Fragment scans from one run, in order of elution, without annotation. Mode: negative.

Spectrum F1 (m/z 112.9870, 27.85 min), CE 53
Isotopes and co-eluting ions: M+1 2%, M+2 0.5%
Mass	RelativeIntensity %
68.9958	100
112.9871	3

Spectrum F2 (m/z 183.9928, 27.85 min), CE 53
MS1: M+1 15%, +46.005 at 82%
Mass	RelativeIntensity %
68.9959	100
69.9993	58
113.9905	16
112.9871	9
91.9909	9
57.9756	5
79.9124	3

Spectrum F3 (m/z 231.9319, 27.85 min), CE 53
Mass	RelativeIntensity %
61.9884	100
99.9268	12
146.9664	5
91.9925	4
115.9226	3
87.1101	2
57.0668	2

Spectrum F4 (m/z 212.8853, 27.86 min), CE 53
Mass	RelativeIntensity %
120.9002	100
61.9883	87
184.9030	13
110.9618	10
93.9998	9
57.9755	8
51.9198	8

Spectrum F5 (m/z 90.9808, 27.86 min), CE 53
Mass	RelativeIntensity %
67.9557	100
63.7782	100
56.6245	85
57.7894	85

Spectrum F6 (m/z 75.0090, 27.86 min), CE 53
Mass	RelativeIntensity %
75.0091	100
57.5135	11

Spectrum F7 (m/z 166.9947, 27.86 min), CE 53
Mass	RelativeIntensity %
68.9959	100
91.9921	25
71.8963	20
95.9777	18

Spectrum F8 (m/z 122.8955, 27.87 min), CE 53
Mass	RelativeIntensity %
65.4101	100

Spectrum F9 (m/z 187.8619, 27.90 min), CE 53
Mass	RelativeIntensity %
61.9883	100
141.8695	62
159.8800	43
187.8622	6

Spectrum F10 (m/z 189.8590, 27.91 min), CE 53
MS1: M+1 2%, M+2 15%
Mass	RelativeIntensity %
61.9883	100
143.8665	63
161.8771	48
189.8593	7

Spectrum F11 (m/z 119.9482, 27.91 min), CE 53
Mass	RelativeIntensity %
61.9883	100
91.9943	1
91.9891	1

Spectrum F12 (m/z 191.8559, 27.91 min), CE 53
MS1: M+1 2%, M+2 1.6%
Mass	RelativeIntensity %
61.9883	100
145.8635	59
163.8742	33
66.0099	6
191.8571	5
55.9031	3
184.9955	3
63.9927	3
133.0091	3

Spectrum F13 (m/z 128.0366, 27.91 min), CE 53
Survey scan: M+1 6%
Mass	RelativeIntensity %
128.0368	100
122.7228	17
115.2387	17
71.9693	15
73.4020	13

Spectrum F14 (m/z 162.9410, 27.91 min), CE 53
Mass	RelativeIntensity %
61.9883	100
70.7062	5
84.0150	4
54.4994	4

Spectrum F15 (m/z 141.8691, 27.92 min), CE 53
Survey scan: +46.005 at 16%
Mass	RelativeIntensity %
141.8700	100
103.3086	70
134.9070	67
64.7314	60
57.1840	59
58.4754	52

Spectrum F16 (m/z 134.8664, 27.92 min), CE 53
Mass	RelativeIntensity %
134.8668	100
92.0262	69
65.0146	33
66.0100	14
83.9641	9
65.8980	8

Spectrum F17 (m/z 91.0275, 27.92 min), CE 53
Mass	RelativeIntensity %
83.9137	100
78.3540	97
70.3719	89
53.1022	77

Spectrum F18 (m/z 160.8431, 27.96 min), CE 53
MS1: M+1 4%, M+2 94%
Mass	RelativeIntensity %
160.8434	100
125.5694	2
93.5072	2
79.4717	2
106.2407	2
101.6056	2
50.0469	2
51.2529	2

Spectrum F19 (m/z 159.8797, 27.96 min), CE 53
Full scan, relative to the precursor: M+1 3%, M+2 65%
Mass	RelativeIntensity %
141.8697	100
159.8799	83
61.9883	76
91.9900	26
91.9614	9
55.9828	9

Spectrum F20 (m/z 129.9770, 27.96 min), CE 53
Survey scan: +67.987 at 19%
Mass	RelativeIntensity %
61.9884	100
91.9896	5
112.1448	2
96.9633	2
92.1031	2
57.0497	2

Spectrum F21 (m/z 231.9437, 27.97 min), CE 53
Mass	RelativeIntensity %
61.9883	100
99.9268	15
146.9673	4
54.0583	2
65.9993	2

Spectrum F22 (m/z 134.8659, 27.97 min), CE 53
Mass	RelativeIntensity %
134.8667	100
92.0262	88
65.0147	30
91.9910	15
85.9060	10
62.8917	10
113.0275	10

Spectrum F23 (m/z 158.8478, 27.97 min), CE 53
Mass	RelativeIntensity %
158.8482	100
91.9906	82
68.9958	29
55.0504	21

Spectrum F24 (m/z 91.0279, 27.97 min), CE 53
Mass	RelativeIntensity %
82.6353	100
69.6910	91
58.6752	86
58.9723	79
59.8455	79
52.4252	78

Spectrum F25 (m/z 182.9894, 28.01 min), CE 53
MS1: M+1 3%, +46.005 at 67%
Mass	RelativeIntensity %
68.9959	100
112.9871	28

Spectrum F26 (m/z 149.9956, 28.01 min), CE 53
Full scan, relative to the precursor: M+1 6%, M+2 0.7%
Mass	RelativeIntensity %
149.9960	100
106.0060	62
91.9925	39
91.5444	22

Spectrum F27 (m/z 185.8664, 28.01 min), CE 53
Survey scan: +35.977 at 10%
Mass	RelativeIntensity %
61.9884	100
139.8741	62
157.8846	50
57.9757	9
185.8673	7
108.8481	6
146.9963	6

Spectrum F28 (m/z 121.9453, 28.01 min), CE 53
Mass	RelativeIntensity %
61.9883	100
91.9913	5
106.9395	3
55.9654	2

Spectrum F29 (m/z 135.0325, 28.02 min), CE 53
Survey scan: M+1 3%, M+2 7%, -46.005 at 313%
Mass	RelativeIntensity %
92.0262	100
135.0325	55
65.0146	35
66.0098	18
91.9918	16
89.0252	9

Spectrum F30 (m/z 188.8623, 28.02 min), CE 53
Mass	RelativeIntensity %
61.9884	100
142.8700	25
160.8804	12
124.8928	9

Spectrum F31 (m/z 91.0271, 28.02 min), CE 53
Mass	RelativeIntensity %
64.9585	100
68.4349	88
59.2038	76

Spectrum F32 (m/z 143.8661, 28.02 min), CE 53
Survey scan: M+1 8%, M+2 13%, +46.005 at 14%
Mass	RelativeIntensity %
91.9921	100
143.8666	87
141.9112	57
85.0591	57

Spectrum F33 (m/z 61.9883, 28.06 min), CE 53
Mass	RelativeIntensity %
61.9883	100

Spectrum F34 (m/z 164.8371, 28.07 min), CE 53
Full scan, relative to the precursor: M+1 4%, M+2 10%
Mass	RelativeIntensity %
164.8373	100
61.9884	8
77.9501	5
99.3596	5
58.3620	4
55.7144	4

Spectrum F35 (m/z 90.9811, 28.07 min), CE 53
Mass	RelativeIntensity %
82.3762	100
86.6968	94
79.6336	89
54.9300	86
82.3611	85
58.2138	83
52.9779	74
56.8755	68

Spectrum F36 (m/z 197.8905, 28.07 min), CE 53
Mass	RelativeIntensity %
61.9883	100
162.8406	10
141.9136	9
68.9958	9

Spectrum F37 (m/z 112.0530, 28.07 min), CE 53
Mass	RelativeIntensity %
112.0533	100
91.9927	27
67.4304	16
97.4589	15
95.0751	14
73.8401	14
54.1996	11
53.3984	11
62.2876	11
52.2811	11

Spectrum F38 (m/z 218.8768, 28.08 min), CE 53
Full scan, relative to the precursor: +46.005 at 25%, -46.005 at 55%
Mass	RelativeIntensity %
61.9883	100
154.9486	30
68.9959	18
172.9589	7
64.9623	7
52.0106	6
54.0081	5

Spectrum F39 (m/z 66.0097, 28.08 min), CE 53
Mass	RelativeIntensity %
66.0098	100

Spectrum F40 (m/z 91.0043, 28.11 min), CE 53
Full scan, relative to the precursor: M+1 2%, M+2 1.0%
Mass	RelativeIntensity %
63.7628	100
63.0214	90
64.1304	83
51.1046	81

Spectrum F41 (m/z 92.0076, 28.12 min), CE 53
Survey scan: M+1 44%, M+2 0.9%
Mass	RelativeIntensity %
62.2728	100
74.4584	95
79.0315	92
81.8311	92

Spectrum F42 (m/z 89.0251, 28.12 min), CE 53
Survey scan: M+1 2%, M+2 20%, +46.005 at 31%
Mass	RelativeIntensity %
89.0251	100
74.8659	5
81.0849	5
63.1908	4
57.3987	4
51.1935	4
52.4468	4
59.8161	4

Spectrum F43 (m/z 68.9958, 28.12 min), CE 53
Mass	RelativeIntensity %
54.0333	100
57.4387	87
50.1037	82
51.7900	78
50.8103	77

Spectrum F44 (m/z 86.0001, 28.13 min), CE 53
Mass	RelativeIntensity %
86.0001	100
80.1663	7
70.9671	6
64.8457	6
59.9589	6
56.5108	6

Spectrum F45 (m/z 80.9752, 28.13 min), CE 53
Mass	RelativeIntensity %
75.3583	100
65.2392	79

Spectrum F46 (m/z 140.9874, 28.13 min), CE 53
Mass	RelativeIntensity %
91.9914	100
119.2926	88
80.6819	83

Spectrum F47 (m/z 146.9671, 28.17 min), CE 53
Mass	RelativeIntensity %
61.9883	100

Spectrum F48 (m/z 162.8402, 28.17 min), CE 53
Mass	RelativeIntensity %
162.8405	100
61.9883	37
75.8961	2
118.6277	2
61.7259	2

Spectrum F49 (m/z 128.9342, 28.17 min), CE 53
Mass	RelativeIntensity %
84.9437	100
60.1783	10
55.3302	9
55.7183	8

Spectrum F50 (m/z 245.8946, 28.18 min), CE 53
Mass	RelativeIntensity %
61.9883	100
68.9958	2

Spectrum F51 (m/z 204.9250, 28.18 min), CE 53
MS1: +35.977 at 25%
Mass	RelativeIntensity %
61.9883	100
91.9924	9
136.8199	5
200.8596	5

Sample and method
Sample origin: Mus musculus
Mass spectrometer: Thermo Q Exactive Orbitrap
Preparation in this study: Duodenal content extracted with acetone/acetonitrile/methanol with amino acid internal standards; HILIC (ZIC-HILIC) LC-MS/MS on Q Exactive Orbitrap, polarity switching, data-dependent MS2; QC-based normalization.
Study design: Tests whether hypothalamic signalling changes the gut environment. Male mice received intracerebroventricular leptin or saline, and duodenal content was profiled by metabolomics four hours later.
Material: duodenum intestinal content
Treatment: intracerebroventricular leptin
Time: 4 h after injection
Dose: 3 µg per mouse
Study: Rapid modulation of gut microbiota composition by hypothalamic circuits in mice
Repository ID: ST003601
